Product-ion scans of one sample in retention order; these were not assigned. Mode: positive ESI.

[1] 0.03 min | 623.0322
125.9886 4
289.9438 6
329.9548 3
331.9538 5
351.9609 4
352.9395 3
353.9547 6
373.9600 5
393.9701 18
395.9655 6
413.9781 10
415.9728 12
455.9857 14
457.9815 5
475.9913 11
477.9916 31
493.9980 4
540.0051 77
541.0101 5
558.0175 19
559.0268 6
602.0247 4
623.0309 100

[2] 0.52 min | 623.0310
289.9450 4
290.9283 3
291.9390 3
329.9571 3
331.9538 6
353.9562 4
373.9649 4
393.9692 14
395.9529 3
413.9780 10
415.9706 8
416.9676 4
455.9872 10
456.9918 3
457.9857 4
475.9962 12
477.9879 25
478.9978 4
540.0103 69
541.0084 8
558.0167 28
559.0217 4
623.0327 100

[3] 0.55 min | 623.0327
125.9906 5
289.9421 6
311.9452 4
333.9445 6
353.9572 9
371.9689 5
373.9716 4
393.9702 22
395.9681 8
413.9776 13
415.9738 13
455.9842 27
457.9804 4
475.9959 17
477.9885 43
478.9876 8
540.0059 90
541.0060 11
558.0228 29
623.0320 100

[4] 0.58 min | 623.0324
274.9289 4
287.9430 5
289.9383 8
290.9281 4
309.9510 5
331.9548 13
333.9479 10
351.9576 7
353.9521 5
354.9413 5
373.9619 4
393.9671 16
413.9776 11
415.9765 9
455.9896 20
475.9970 21
477.9886 39
540.0043 97
541.0101 17
558.0161 41
623.0303 100

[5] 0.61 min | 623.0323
289.9424 7
290.9243 7
291.9360 7
331.9532 12
351.9595 9
353.9622 7
373.9612 7
393.9713 17
413.9769 17
415.9750 7
455.9893 13
457.9722 4
475.9947 19
476.9854 4
477.9882 42
540.0062 100
541.0139 9
558.0165 25
559.0236 5
623.0338 84

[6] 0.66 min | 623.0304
206.9691 4
246.9191 4
267.9401 4
269.9360 4
289.9446 4
331.9559 7
333.9510 4
351.9578 4
352.9418 4
353.9582 9
391.9700 3
393.9689 17
413.9782 9
415.9710 8
455.9878 11
457.9823 3
475.9921 19
477.9900 22
494.0024 5
540.0062 75
541.0093 6
558.0163 28
559.0124 4
623.0333 100

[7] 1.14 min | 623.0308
269.9351 5
289.9424 8
290.9250 5
291.9466 6
311.9470 7
329.9579 5
331.9515 13
336.9549 4
353.9541 6
354.9432 5
371.9666 6
373.9663 5
393.9675 15
411.9944 4
413.9758 16
415.9672 16
416.9578 6
455.9938 14
457.9863 9
475.9921 23
477.9881 34
478.9908 4
540.0068 91
541.0034 15
542.0120 4
558.0186 32
623.0330 100

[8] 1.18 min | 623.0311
167.9999 5
248.9854 4
311.9476 4
329.9605 5
331.9539 10
333.9539 4
351.9623 7
353.9526 5
393.9729 22
395.9621 6
413.9784 12
415.9715 6
455.9808 10
457.9867 5
475.9944 16
477.9913 31
478.9849 4
493.9983 4
540.0062 80
541.0164 8
558.0144 28
623.0316 100

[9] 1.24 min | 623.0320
269.9354 6
289.9465 4
291.9376 4
329.9515 5
331.9558 11
333.9489 6
351.9592 6
393.9732 15
394.9771 7
395.9644 4
413.9748 15
414.9547 4
415.9758 14
455.9887 12
457.9754 4
475.9909 22
477.9916 22
540.0076 82
541.0051 8
558.0173 28
623.0316 100

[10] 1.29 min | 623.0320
245.9378 5
289.9376 7
292.9219 4
329.9635 5
331.9531 16
351.9584 8
353.9565 6
393.9713 29
395.9653 5
413.9801 16
415.9762 11
455.9870 22
475.9954 7
477.9904 34
478.9897 5
540.0054 100
541.0062 12
558.0150 44
623.0312 100

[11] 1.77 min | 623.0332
246.9231 4
269.9387 7
289.9457 9
291.9449 4
292.9250 4
331.9556 11
351.9583 7
371.9660 6
391.9796 4
393.9704 11
395.9653 7
413.9760 12
415.9710 10
455.9849 18
457.9846 6
475.9947 13
477.9889 42
540.0031 80
541.0056 7
558.0167 27
623.0340 100

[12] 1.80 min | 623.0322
269.9336 6
287.9444 7
289.9465 8
291.9414 5
351.9639 5
393.9692 15
413.9811 19
415.9748 9
455.9892 19
457.9802 6
475.9976 23
477.9899 31
540.0078 100
541.0141 11
558.0157 26
559.0272 5
623.0311 83

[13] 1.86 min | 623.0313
287.9448 5
289.9456 5
291.9404 5
331.9539 8
349.9711 3
351.9601 5
352.9411 4
353.9529 4
373.9619 7
393.9684 11
395.9583 5
413.9766 6
415.9732 8
455.9903 15
457.9882 5
475.9985 11
477.0034 6
477.9914 31
478.9965 3
540.0076 83
541.0051 8
558.0182 20
623.0329 100

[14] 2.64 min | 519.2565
139.0729 5
201.0881 6
223.1329 8
263.1253 100
264.1283 16
277.1036 18
279.1198 71
280.1236 12
281.0991 7
281.1347 15
283.1136 7

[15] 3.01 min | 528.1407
237.0748 13
255.0858 24
271.0941 12
273.1082 6
277.0681 100
277.1048 25
278.0717 6

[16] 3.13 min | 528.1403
179.1063 7
205.1236 7
237.0765 11
255.0878 23
256.0884 4
277.0686 100
278.0720 6
298.1073 4

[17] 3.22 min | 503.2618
136.0604 18
179.1067 29
180.1093 6
205.1210 10
209.0805 5
234.1124 6
237.0760 20
239.0865 4
253.0737 6
257.0949 7
263.1259 100
264.1282 11
265.1044 4
267.1216 6
271.0853 13
297.1024 6
372.1309 12
373.1364 4

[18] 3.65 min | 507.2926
97.0635 7
99.0792 6
123.0395 6
123.0826 7
153.0526 7
169.0873 7
177.0902 14
179.1039 7
192.0744 7
193.0851 6
209.0792 13
211.0931 6
221.1147 8
223.0977 6
237.0716 7
237.1069 14
239.0910 6
251.1304 6
253.1393 11
255.1179 9
263.1270 26
265.1036 19
265.1404 100
266.1442 24
267.1183 36
267.1584 5
281.1384 6
323.1110 7

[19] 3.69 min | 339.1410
162.0529 6
163.0733 5
174.0536 17
186.0528 13
191.0697 6
191.1068 20
209.0778 7
214.0488 18
228.1024 5
234.0927 10
235.1335 8
242.1186 17
247.1334 13
252.1015 61
253.1044 10
270.1132 14
280.0966 9
294.1133 5
298.1079 100
299.1116 20
322.1074 6

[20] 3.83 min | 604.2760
179.0667 4
181.0848 5
189.0780 6
211.0964 5
237.1046 5
255.1197 4
332.1261 9
333.1540 5
373.1814 5
416.1675 4
448.2129 4
450.1740 4
459.1676 24
460.1746 6
476.1936 4
477.1950 4
504.1880 100
505.1922 39
506.1972 4
556.2604 10
557.2643 7
558.2340 8
573.2582 23
574.2623 10

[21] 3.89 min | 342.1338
202.1225 8
230.0836 5
230.1180 18
258.1120 100
259.1147 17

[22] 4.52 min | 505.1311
119.0490 5
123.0793 4
137.0588 5
165.1287 10
175.1103 8
193.0861 5
193.1214 11
203.1062 5
221.1170 100
222.1210 14
239.0937 4
268.1329 53
269.1389 22
300.1232 8
310.1449 15
311.1469 7
312.1605 13
342.1335 5
376.1214 10
377.1256 4
437.2321 5
461.1050 7
503.2679 4
503.3549 6

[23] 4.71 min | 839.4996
137.0575 1
515.2690 1
632.3727 1
811.4942 1
839.4998 100

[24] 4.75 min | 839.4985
123.0802 8
163.1097 6
181.0836 6
193.0833 5
197.0767 6
209.1126 5
237.1128 8
251.1220 10
253.0985 6
255.1169 10
283.1176 9
295.1561 8
311.1452 5
325.1565 6
329.1598 7
349.1658 6
355.1672 5
381.1879 7
393.1453 6
411.2089 6
413.1881 9
425.2227 7
451.1780 7
475.2257 6
479.2617 6
483.2267 8
497.2077 6
839.5020 100

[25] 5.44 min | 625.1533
123.0416 6
123.0819 3
137.0575 4
209.0800 4
211.1435 3
237.1082 4
323.1463 4
324.2293 5
477.9915 3
540.0081 8
558.0204 6
622.0308 76
623.0319 24
623.3145 3
625.1528 100

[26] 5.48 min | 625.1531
123.0413 5
123.0807 4
137.0568 4
181.0837 3
193.0813 4
195.0972 3
209.0781 5
211.1444 4
237.1087 4
255.1207 4
311.1469 4
324.2274 4
409.2797 3
455.9889 3
477.9904 3
540.0076 11
558.0180 5
622.0292 79
623.0319 20
625.1524 100

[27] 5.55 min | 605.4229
97.0654 11
99.0446 12
121.0626 8
123.0409 18
123.0796 12
135.0819 7
137.0976 9
141.0898 7
167.1054 7
181.0844 12
193.0865 17
197.0768 20
207.1377 7
209.0806 16
210.0851 12
211.0931 11
255.1208 13
283.1157 7
285.1365 10
293.1399 9
303.1483 8
325.1603 7
329.1579 12
335.1568 8
363.1760 8
603.3115 9
603.3814 9
605.4211 100

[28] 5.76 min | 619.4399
123.0388 2
137.0564 3
193.0832 2
195.1000 3
197.0780 2
209.0791 2
221.1134 2
237.1107 2
239.1217 1
253.1399 2
255.1214 2
269.1314 1
271.1152 1
283.1166 1
311.1507 2
313.1649 1
325.1667 1
329.1517 1
349.1979 1
351.9507 1
393.9664 1
455.9914 2
475.9959 2
477.9840 4
540.0035 7
558.0139 4
617.2983 1
619.4390 100

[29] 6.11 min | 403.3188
95.0869 5
97.0637 7
99.0464 4
101.0619 5
109.1004 6
123.0419 4
123.0789 4
125.0957 7
137.0544 6
139.0727 5
149.0226 6
163.0713 4
179.1058 5
183.0632 5
195.0959 6
197.0796 8
255.1221 6
329.1534 4
347.1440 4
347.1816 4
359.2693 4
401.2694 6
401.3018 15
403.3194 100

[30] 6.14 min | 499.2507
97.0640 26
109.1006 34
123.0443 73
123.0796 36
137.0570 54
177.0879 26
179.0670 32
179.1038 66
181.0828 100
193.0857 47
195.0970 39
197.0790 54
209.0781 51
221.1138 31
223.0917 41
237.1094 76
239.1250 27
251.0857 30
251.1247 42
253.1039 65
253.1396 41
255.1192 44
295.1148 27
309.1305 45
309.1633 38
325.1612 27
497.2696 29
499.2560 46

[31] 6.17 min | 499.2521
99.0451 29
123.0404 100
137.0557 77
165.0502 34
169.0866 31
177.0878 53
179.0678 63
179.1061 36
181.0844 96
193.0856 59
195.0639 26
195.1000 64
197.0791 64
209.0794 49
223.0933 54
235.1306 33
237.1095 86
237.1425 23
239.0929 35
251.1210 27
255.1206 50
267.1210 31
295.1536 27
309.1351 25
309.1717 26
311.1422 34
325.1682 47
368.1767 23

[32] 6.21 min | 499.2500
97.0643 32
123.0405 100
137.0564 72
138.0632 33
139.0752 39
151.0733 36
165.0884 30
179.0662 52
181.0859 86
183.0649 33
193.0813 34
195.0985 65
207.0939 31
209.0791 44
211.0948 40
221.1132 34
223.0944 59
235.1290 40
237.1103 34
251.0930 33
253.1388 32
255.1245 35
281.1367 47
293.1369 31
295.1524 60
497.2384 39
497.2757 34
499.2495 48

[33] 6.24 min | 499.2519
121.0611 31
123.0407 100
123.0789 20
137.0562 45
139.0728 36
177.0835 22
179.0684 47
181.0826 62
183.0617 42
193.0844 48
195.0998 59
197.0772 31
209.0795 55
221.1137 21
223.0942 33
235.1290 25
237.1089 73
249.1114 26
251.0903 35
251.1221 23
253.1013 29
253.1429 28
267.1180 25
283.1130 24
293.1379 28
295.1565 26
309.1636 21
367.1682 28

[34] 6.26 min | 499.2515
109.0999 22
121.0604 22
123.0415 100
123.0808 30
124.0454 20
137.0579 59
165.0501 23
179.0647 22
181.0810 40
183.0630 22
193.0816 20
195.1010 40
197.0786 48
221.1184 27
223.0924 23
235.1302 19
237.1102 53
239.1279 26
251.1239 30
253.1084 30
255.1207 51
267.1210 21
295.1478 33
309.1694 32
325.1640 22
367.1759 25
497.2819 31
499.2561 19

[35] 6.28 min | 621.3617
99.0429 1
115.0747 1
123.0401 2
137.0545 2
169.0840 1
179.0694 1
179.1034 2
193.0844 2
197.0798 2
209.0754 1
237.1073 2
267.1177 2
271.1160 1
291.1579 1
335.1841 2
415.9720 1
477.9945 2
519.2927 4
520.2907 2
521.3088 6
522.3143 3
540.0037 4
558.0134 2
565.2913 1
566.3117 1
618.3577 1
619.4349 3
621.3602 100

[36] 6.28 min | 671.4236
123.0405 34
137.0563 18
179.1050 6
181.0820 12
195.0979 13
197.0787 16
209.0777 19
223.0927 11
237.1111 16
253.1055 9
255.1206 13
267.1207 9
311.1457 9
313.1603 7
325.1638 8
329.1571 10
337.1607 8
341.1543 6
351.1707 6
360.2159 82
361.2181 20
365.1913 6
367.1732 9
385.1814 9
397.1801 8
407.2394 77
408.2448 16
671.4250 100

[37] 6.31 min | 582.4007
123.0413 8
136.0747 8
169.0494 21
179.0337 12
181.0826 7
202.1243 17
203.1084 12
204.1382 32
205.1413 6
220.1319 8
230.1176 96
231.1206 11
232.1328 100
233.1338 11
248.1277 27
258.1105 15
260.1292 15
276.1227 74
277.1267 16
278.1369 10
294.1342 30
302.1016 27
303.1084 7
304.1176 42
305.1205 7
322.1289 50
323.1385 15
378.1909 8

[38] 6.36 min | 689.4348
123.0407 20
123.0794 8
137.0573 11
179.0687 9
181.0810 11
195.0990 9
197.0782 16
209.0763 15
211.0893 8
235.1318 7
237.1075 12
251.1149 8
253.1048 10
255.1214 14
313.1612 16
323.1462 8
325.1751 10
329.1584 17
353.1728 7
369.1905 8
385.1818 12
387.1995 11
403.1866 8
427.2369 9
633.3734 8
686.4532 8
687.3520 7
689.4359 100

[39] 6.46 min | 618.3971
123.0407 65
123.0789 40
137.0560 44
153.0535 30
179.1044 36
181.0829 60
183.0630 45
195.0982 54
197.0784 55
209.0747 53
211.0929 27
251.1273 31
255.1204 51
265.1037 35
269.1359 29
283.1122 33
293.1735 28
295.1512 38
313.1632 68
329.1606 53
437.1997 35
477.9944 33
540.0012 56
615.4166 28
615.4628 63
616.3835 83
616.4478 48
618.3932 100

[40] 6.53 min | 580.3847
123.0413 8
123.0797 5
181.0844 7
193.0801 6
200.1092 6
202.1246 5
223.0943 6
228.1012 6
246.1110 5
274.1079 4
279.1205 5
302.1742 27
303.1808 9
304.1876 5
323.1439 6
330.1683 15
348.1827 18
349.1846 6
362.2319 17
376.2482 11
404.2435 33
405.2504 8
422.2501 6
478.3163 26
479.3235 10
480.3308 4
524.3265 10
580.3841 100

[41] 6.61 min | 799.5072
123.0414 6
137.0573 3
151.0728 4
179.1042 2
181.0835 3
184.0750 5
195.0977 3
197.0782 3
209.0786 3
219.1237 5
223.0949 2
237.1092 3
266.1474 3
267.1197 2
279.1565 9
325.1638 3
341.1572 3
360.2092 3
407.2416 48
408.2463 12
425.2173 2
443.2271 3
488.2979 40
489.3030 9
490.3030 3
663.4090 13
664.4196 5
799.5081 100

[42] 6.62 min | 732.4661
123.0408 1
676.4047 5
677.4059 2
730.4512 7
732.4664 100

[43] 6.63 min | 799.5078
123.0415 10
123.0801 5
137.0574 10
181.0839 10
184.0736 14
193.0824 7
195.0986 9
197.0794 13
209.0802 9
237.1109 9
251.1268 6
253.1044 7
267.1205 6
309.1328 7
311.1465 7
329.1573 7
385.1883 6
407.2413 38
408.2436 9
429.2051 6
441.2108 5
455.2240 6
488.2967 34
489.3028 14
577.3525 6
663.3992 11
664.4151 6
799.5077 100

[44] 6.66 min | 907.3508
97.0638 1
123.0400 2
123.0805 1
137.0559 1
153.0513 1
165.0488 1
177.0863 1
181.0874 1
195.0998 2
209.0804 1
223.0916 1
235.1339 1
237.1102 1
253.1055 1
255.1178 1
269.1362 1
311.1486 1
341.1593 1
390.2283 1
399.1940 1
401.1920 1
407.2358 1
415.1955 1
459.2201 1
651.4072 4
652.4097 2
905.4749 1
907.3507 100

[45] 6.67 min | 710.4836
123.0399 24
137.0574 20
197.0784 19
209.0823 19
255.1229 24
260.0923 28
284.1276 100
285.1302 31
286.1453 26
300.1219 27
302.1386 65
312.1229 21
328.1157 23
329.1583 20
330.1353 92
331.1410 26
332.1467 20
346.1334 24
348.1441 55
358.2022 72
374.1209 46
376.1411 65
377.1421 20
386.1959 58
387.1955 19
460.2681 24
707.2358 23
708.2212 25

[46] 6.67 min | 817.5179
123.0410 10
137.0575 4
177.0868 2
181.0826 3
193.0857 4
195.0976 5
197.0779 6
209.0798 5
211.0899 3
221.1146 4
223.0926 3
237.1082 4
251.1251 4
253.1040 5
267.1201 5
281.1367 2
327.1344 2
337.1610 3
369.1819 2
383.1728 3
383.2049 2
387.2018 3
399.1855 2
439.2293 4
441.2040 3
443.2267 2
761.4547 3
817.5198 100

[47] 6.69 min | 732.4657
123.0404 7
137.0538 3
181.0854 4
197.0773 3
209.0799 3
237.1062 4
251.1285 2
253.1053 3
255.1199 3
279.1548 5
311.1480 3
329.1574 4
369.1915 2
385.1839 4
387.2020 3
674.3843 4
675.3915 3
676.4035 7
677.4066 4
729.5393 3
730.4516 62
732.4662 100

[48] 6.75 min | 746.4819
123.0408 3
137.0574 3
255.1195 3
688.4016 4
690.4212 6
744.4675 55
746.4808 100

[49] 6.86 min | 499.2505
121.0622 32
123.0409 100
137.0569 45
164.0805 21
177.0904 17
179.0693 29
179.1084 18
181.0837 84
183.0632 18
193.0844 25
195.0968 34
197.0795 42
209.0772 35
221.1142 19
223.0993 37
235.1285 20
237.1093 55
251.0892 20
251.1250 28
253.1029 31
253.1438 18
255.1205 66
267.1189 30
295.1502 40
347.1775 17
367.1702 22
369.1871 25
499.2477 21

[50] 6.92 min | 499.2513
121.0606 19
123.0403 100
137.0565 67
139.0699 31
163.0723 29
165.0879 20
177.0908 23
179.0675 27
179.1037 30
181.0832 69
182.0875 18
183.0607 32
193.0862 26
195.1005 56
197.0791 52
205.0807 18
209.0765 28
235.1300 26
236.1322 22
237.1093 53
239.1285 25
251.1255 33
253.1410 28
255.1188 40
267.1188 32
293.1701 18
295.1543 23
497.2772 29

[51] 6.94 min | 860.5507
123.0430 1
137.0574 1
181.0836 1
209.0783 1
804.4894 3
805.4901 1
858.5364 7
860.5505 100

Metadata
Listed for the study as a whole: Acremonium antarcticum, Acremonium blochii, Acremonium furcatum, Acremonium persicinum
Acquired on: impact HD
Preparation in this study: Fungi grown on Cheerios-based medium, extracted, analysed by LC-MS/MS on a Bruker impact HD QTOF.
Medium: Cheerios-based medium
Method: LC-MS/MS, Bruker impact HD
Study: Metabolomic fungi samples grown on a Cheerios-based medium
